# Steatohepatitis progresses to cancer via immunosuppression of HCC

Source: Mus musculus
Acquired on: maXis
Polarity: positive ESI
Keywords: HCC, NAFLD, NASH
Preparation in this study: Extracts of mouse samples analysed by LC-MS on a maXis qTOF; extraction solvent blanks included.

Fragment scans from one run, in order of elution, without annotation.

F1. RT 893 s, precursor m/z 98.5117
mass/charge,I(rel)
87.0034,100
96.0091,91
77.9984,16

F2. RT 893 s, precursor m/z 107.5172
mass/charge,I(rel)
93.0198,100
86.0061,67
84.0152,28
95.0123,25
75.0083,18
105.0285,15
87.0088,7
96.0096,6
102.0278,5

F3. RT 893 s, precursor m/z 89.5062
mass/charge,I(rel)
87.0033,100
77.9977,6

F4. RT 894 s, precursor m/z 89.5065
mass/charge,I(rel)
87.0034,100
77.9980,12
86.0041,6

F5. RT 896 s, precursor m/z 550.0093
mass/charge,I(rel)
526.9956,100
527.4915,22
526.5004,22
133.9710,16
115.9580,15
538.4979,9
527.9975,8
525.9888,8
545.9578,6
536.9974,5
433.9386,4

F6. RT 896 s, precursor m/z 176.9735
mass/charge,I(rel)
149.0123,100
167.0247,54
131.0022,31
163.0012,17
159.9681,16
131.9948,15
162.9770,15
156.9442,14
114.9661,13
84.9531,13
142.9860,13
155.9716,12
151.0034,12
86.9786,11
131.9724,11
172.9574,11
98.9727,10
146.9651,10
176.9700,10
164.9661,9
104.9850,9
158.9639,9

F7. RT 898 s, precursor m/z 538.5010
mass/charge,I(rel)
510.0015,100
519.0045,79
498.4961,55
500.9930,28
513.5136,20
507.5030,16
292.1057,13
399.8280,13
491.0628,13
418.4989,13
519.5040,12
520.0157,12
188.9792,11
311.1865,11
330.9576,11
462.2960,11
493.4325,11
509.9499,11
519.0458,11
247.0097,11
393.2833,11
336.9148,10

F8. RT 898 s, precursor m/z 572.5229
mass/charge,I(rel)
526.5073,100
539.5113,31
527.0137,29
131.0022,18
539.8628,17
540.5031,16
543.5089,16
547.0270,15
554.4959,14
188.0045,13
337.2065,13
339.2218,13
285.2803,13
347.2029,13
530.9993,12
497.4090,12
535.5201,12
552.0415,12
205.9875,11
346.0540,11
394.0775,11
259.1214,11

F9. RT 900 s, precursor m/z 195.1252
mass/charge,I(rel)
173.9871,100
192.9827,70
164.9880,35
116.9658,24
154.9689,24
192.1253,24
193.0825,23
177.0115,19
183.1221,18
134.9252,16
146.9813,16
150.9718,16
155.9843,16
118.9477,15
148.9886,14
89.0592,14
131.0010,14
188.9261,13
90.9447,12
174.1122,12
117.9989,12
79.0519,11
